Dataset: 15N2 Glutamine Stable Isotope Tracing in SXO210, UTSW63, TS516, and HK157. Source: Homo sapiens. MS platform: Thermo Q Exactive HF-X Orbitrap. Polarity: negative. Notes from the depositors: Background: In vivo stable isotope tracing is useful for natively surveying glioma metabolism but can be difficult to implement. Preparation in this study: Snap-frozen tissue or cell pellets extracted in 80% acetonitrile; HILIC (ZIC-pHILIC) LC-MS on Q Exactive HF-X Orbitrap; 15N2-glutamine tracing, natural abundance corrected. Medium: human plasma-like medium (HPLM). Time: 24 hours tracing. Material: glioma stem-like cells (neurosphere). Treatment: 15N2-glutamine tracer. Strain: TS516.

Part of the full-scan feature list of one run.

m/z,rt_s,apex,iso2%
134.047,456,9.9e4,-
181.036,456,9.9e4,-
138.875,456,9.4e4,-
155.068,456,5.1e4,-
214.009,456,4.8e4,-
136.943,456,4.6e4,-
98.967,457,9.1e5,-
170.833,457,2.4e5,-
168.836,457,2.0e5,-
89.039,457,1.6e5,-
172.830,457,1.5e5,-
270.966,457,8.9e4,-
124.040,457,6.3e4,-
74.025,458,6.9e5,-
284.774,458,3.7e5,-
117.030,458,3.0e5,-
286.772,458,2.8e5,-
268.801,458,2.7e5,-
302.746,458,2.2e5,-
270.798,458,2.0e5,-
230.103,458,1.9e5,-
293.176,458,1.8e5,-
298.751,458,1.5e5,-
214.018,458,1.3e5,-
140.071,458,1.1e5,-
304.743,458,1.1e5,-
154.880,458,1.0e5,-
358.707,458,9.5e4,-
228.813,458,9.1e4,-
191.019,458,5.7e4,-
290.088,459,7.9e5,-
361.007,459,5.3e5,-
80.965,459,5.1e5,-
93.046,459,4.0e5,-
88.041,459,3.8e5,-
300.748,459,3.6e5,-
152.883,459,3.6e5,-
115.999,459,3.1e5,-
181.015,459,3.1e5,-
282.777,459,3.0e5,-
150.886,459,3.0e5,-
190.039,459,2.9e5,-
343.994,459,2.8e5,-
326.064,459,2.8e5,-
318.010,459,2.8e5,-
112.896,459,2.6e5,-
166.039,459,2.6e5,-
217.048,459,2.5e5,-
217.023,459,2.4e5,-
72.009,459,2.3e5,-
88.055,459,2.2e5,-
110.072,459,2.1e5,-
210.842,459,2.1e5,-
226.816,459,2.1e5,-
155.059,459,2.0e5,-
217.089,459,2.0e5,-
266.804,459,1.9e5,-
196.065,459,1.7e5,-
231.010,459,1.6e5,-
224.819,459,1.6e5,-
316.722,459,1.5e5,-
216.970,459,1.5e5,-
166.860,459,1.4e5,-
137.035,459,1.3e5,-
192.036,459,1.2e5,-
275.054,459,1.2e5,-
329.030,459,1.1e5,-
318.720,459,1.1e5,-
241.029,459,1.1e5,-
168.036,459,1.1e5,-
212.839,459,1.1e5,-
141.020,459,1.0e5,-
171.031,459,1.0e5,-
314.725,459,9.8e4,-
242.790,459,9.5e4,-
328.925,459,9.2e4,-
347.103,459,9.1e4,-
249.126,459,8.9e4,-
240.793,459,8.0e4,-
435.173,459,7.3e4,-
90.028,459,6.4e4,-
184.831,459,6.2e4,-
182.834,459,6.1e4,-
157.050,459,6.1e4,-
161.056,459,5.1e4,-
234.931,460,4.7e5,-
134.894,460,2.5e5,-
92.911,460,2.3e5,-
223.044,460,2.2e5,-
196.074,460,2.1e5,-
163.840,460,2.0e5,-
332.068,460,2.0e5,-
302.017,460,1.9e5,-
315.041,460,1.4e5,-
387.003,460,1.3e5,-
368.992,460,1.1e5,-
150.889,460,1.0e5,-
288.877,460,1.0e5,-
396.114,460,1.0e5,-
148.864,460,9.5e4,-
167.834,460,6.2e4,-
288.120,461,8.5e5,9
130.889,461,8.1e5,40
128.892,461,7.9e5,-
276.931,461,7.2e5,-
197.958,461,6.8e5,-
329.922,461,6.7e5,-
289.117,461,6.2e5,-
259.920,461,6.2e5,-
254.938,461,5.7e5,-
94.990,461,5.1e5,-
302.928,461,3.6e5,-
260.917,461,3.5e5,-
142.973,461,2.9e5,-
199.954,461,2.8e5,-
144.869,461,2.7e5,-
356.915,461,2.0e5,-
200.951,461,1.9e5,-
87.972,461,1.6e5,-
195.976,461,1.5e5,-
125.946,461,1.2e5,-
355.918,461,1.1e5,-
144.970,461,8.4e4,-
112.897,461,8.0e4,-
218.941,461,4.8e4,-
380.905,462,5.9e5,18
79.957,462,3.9e5,-
140.976,462,3.4e5,-
379.909,462,2.9e5,-
146.866,462,2.2e5,-
434.892,462,1.9e5,-
301.931,462,1.7e5,-
96.987,462,1.7e5,-
433.896,462,1.3e5,-
242.961,462,1.2e5,-
89.970,462,1.1e5,-
334.912,462,1.0e5,-
145.050,462,9.3e4,-
436.889,462,9.3e4,-
235.930,462,7.7e4,-
99.009,462,7.3e4,-
105.019,462,7.2e4,-
117.019,464,5.0e5,-
108.012,464,4.4e5,-
102.019,464,3.4e5,-
286.879,464,1.6e5,-
74.940,464,1.6e5,-
277.931,464,1.4e5,-
94.942,464,1.4e5,-
193.979,464,1.1e5,-
129.033,464,1.1e5,-
132.946,464,1.0e5,-
316.901,464,9.2e4,-
144.030,464,9.1e4,-
441.871,464,7.4e4,-
336.898,465,9.0e5,13
88.004,465,8.1e5,-
346.891,465,5.9e5,-
232.924,465,5.8e5,-
331.071,465,5.6e5,-
311.912,465,5.4e5,-
286.912,465,5.1e5,-
135.945,465,4.4e5,-
406.902,465,2.9e5,-
335.902,465,2.7e5,-
112.999,465,2.7e5,-
348.888,465,2.5e5,-
116.035,465,2.3e5,-
330.061,465,2.3e5,-
137.940,465,2.2e5,-
282.033,465,2.1e5,-
246.057,465,1.8e5,-
174.052,465,1.7e5,-
272.088,465,1.6e5,-
131.046,465,1.2e5,-
78.959,465,1.1e5,-
292.891,465,1.0e5,-
96.015,465,1.0e5,-
94.908,465,1.0e5,-
278.928,465,9.9e4,-
347.074,465,9.2e4,-
197.940,466,8.0e5,-
283.029,466,7.6e5,-
209.934,466,6.7e5,-
125.006,466,4.9e5,-
288.908,466,3.6e5,-
94.018,466,3.6e5,-
215.091,466,3.4e5,-
251.945,466,3.3e5,-
211.931,466,3.3e5,-
224.849,466,3.1e5,-
168.043,466,2.8e5,-
199.937,466,2.6e5,-
125.004,466,2.3e5,-
176.961,466,2.2e5,-
241.921,466,2.1e5,-
111.947,466,1.6e5,-
365.135,466,1.3e5,-
118.969,466,1.0e5,-
233.924,466,9.7e4,-
293.081,466,9.2e4,-
136.891,466,9.2e4,-
315.854,466,9.0e4,-
122.023,466,8.5e4,-
159.984,466,8.5e4,-
300.890,466,7.3e4,-
248.054,466,7.1e4,-
388.918,466,6.9e4,-
73.970,466,6.2e4,-
385.111,466,5.8e4,-
249.022,467,7.8e5,-
182.035,467,7.5e5,-
403.095,467,6.7e5,-
147.023,467,6.4e5,-
174.964,467,6.0e5,-
147.052,467,5.9e5,-
231.018,467,5.7e5,-
321.049,467,5.6e5,-
185.029,467,4.9e5,-
215.026,467,4.6e5,-
181.038,467,4.0e5,-
379.135,467,3.5e5,-
101.024,467,3.2e5,-
110.036,467,2.7e5,-
184.032,467,2.6e5,-
127.029,467,2.5e5,-
285.989,467,2.5e5,-
239.924,467,2.5e5,-
321.966,467,2.3e5,-
245.114,467,2.2e5,-
379.101,467,2.1e5,-
293.175,467,2.1e5,-
129.019,467,2.0e5,-
173.968,467,2.0e5,-
351.976,467,1.9e5,-
327.181,467,1.5e5,-
173.056,467,1.5e5,-
170.997,467,1.4e5,-
148.062,467,1.3e5,-
126.031,467,1.1e5,-
309.170,467,1.0e5,-
255.898,467,9.6e4,-
389.787,467,9.6e4,-
77.585,467,7.7e4,-
171.066,467,7.7e4,-
346.056,467,7.5e4,-
113.061,467,6.8e4,-
77.630,467,5.8e4,-
359.168,467,5.6e4,-
173.082,468,8.3e5,-
147.089,468,7.9e5,-
316.054,468,7.5e5,-
132.954,468,6.5e5,-
378.097,468,5.1e5,-
367.105,468,3.2e5,-
466.123,468,2.2e5,-
124.032,468,2.0e5,-
293.055,468,1.9e5,-
292.058,468,1.4e5,-
205.026,468,1.0e5,-
102.069,468,9.2e4,-
168.949,468,7.3e4,-
391.146,468,6.8e4,-
176.056,468,6.5e4,-
237.091,468,6.3e4,-
144.066,468,5.5e4,-
93.009,468,5.2e4,-
294.052,469,4.0e5,-
145.057,469,1.0e5,-
171.139,469,9.7e4,-
576.030,469,8.5e4,-
138.019,469,6.5e4,-
736.034,469,6.3e4,-
96.952,469,6.3e4,-
323.037,470,4.5e5,-
124.009,470,4.3e5,-
341.108,470,2.8e5,-
541.050,470,2.3e5,-
109.019,470,1.8e5,-
299.965,470,1.8e5,-
126.032,470,1.0e5,-
154.065,470,9.0e4,-
184.984,470,8.3e4,-
221.988,470,8.3e4,-
338.902,470,7.4e4,-
280.944,470,7.1e4,-
295.119,470,6.1e4,-
96.976,470,5.4e4,-
320.931,470,5.0e4,-
157.994,470,4.4e4,-
203.020,472,5.0e5,-
145.029,472,2.5e5,-
103.066,472,2.2e5,-
219.991,472,1.5e5,-
278.947,472,1.5e5,-
125.035,472,1.1e5,-
145.065,472,1.1e5,-
136.991,472,1.1e5,-
218.994,472,9.7e4,-
160.015,472,6.3e4,-
154.966,472,5.9e4,-
261.036,472,5.8e4,-
137.024,472,5.7e4,-
111.035,472,5.2e4,-
157.006,472,4.9e4,-
384.831,472,4.7e4,-
204.017,473,7.7e5,38
220.988,473,3.2e5,-
262.972,473,1.3e5,-
222.985,473,1.3e5,-
720.060,473,1.0e5,-
264.970,473,9.9e4,-
85.029,473,8.7e4,-
326.122,473,7.8e4,-
374.062,473,6.7e4,-
230.039,473,5.9e4,-
293.125,473,5.8e4,-
149.994,473,5.7e4,-
562.035,473,5.6e4,-
148.015,473,4.5e4,-
317.101,474,4.7e5,-
316.104,474,3.5e5,-
315.107,474,3.4e5,-
169.037,474,3.0e5,-
662.102,474,1.8e5,-
119.947,474,1.7e5,-
232.033,474,1.5e5,-
321.021,474,1.2e5,-
314.110,474,9.4e4,-
231.036,474,6.7e4,-
261.976,474,6.6e4,-
158.989,474,6.4e4,-
155.038,474,6.0e4,-
141.048,474,4.7e4,-
76.970,475,1.7e5,-
102.056,475,1.4e5,-
137.018,475,6.8e4,-
167.044,475,6.5e4,-
267.027,475,4.8e4,-
185.082,475,4.7e4,-
121.944,476,7.1e4,-
132.923,476,5.0e4,-
301.091,477,1.6e5,-
118.969,477,1.0e5,-
316.879,477,7.1e4,-
300.094,477,6.7e4,-
115.015,477,5.5e4,-
189.005,478,7.3e5,-
114.019,478,3.5e5,-
116.972,478,3.4e5,-
191.002,478,2.1e5,-
190.002,478,1.1e5,-
181.009,478,9.5e4,-
204.978,478,8.5e4,-
412.031,478,7.2e4,-
328.925,478,6.5e4,-
233.924,478,4.6e4,-
132.043,480,7.8e5,-
173.957,480,1.9e5,-
285.081,480,1.7e5,-
153.028,480,1.4e5,-
232.979,480,1.4e5,-
213.049,480,1.3e5,-
216.023,480,1.1e5,-
174.954,480,9.5e4,-
137.996,480,5.9e4,-
74.962,480,5.3e4,-
246.981,480,4.7e4,-
113.035,481,5.5e5,-
243.029,481,5.4e5,-
232.924,481,4.6e5,-
154.947,481,4.1e5,-
286.912,481,3.4e5,-
209.934,481,2.9e5,-
235.953,481,2.5e5,-
156.001,481,1.8e5,-
288.909,481,1.4e5,-
305.011,481,1.2e5,-
242.051,481,1.1e5,-
311.109,481,8.4e4,-
95.025,481,7.8e4,-
156.028,481,7.2e4,-
86.025,481,5.7e4,-
234.921,481,5.1e4,-
313.931,481,4.4e4,-
95.980,482,9.6e4,-
211.931,482,9.4e4,-
116.928,482,8.3e4,-
114.032,482,7.5e4,-
116.046,482,6.8e4,-
189.077,482,6.7e4,-
75.022,483,2.1e5,-
404.014,483,1.7e5,-
264.109,483,1.3e5,-
131.048,483,1.2e5,-
143.035,483,1.0e5,-
122.023,483,7.8e4,-
419.988,483,5.6e4,-
112.051,483,5.4e4,-
222.134,483,5.1e4,-
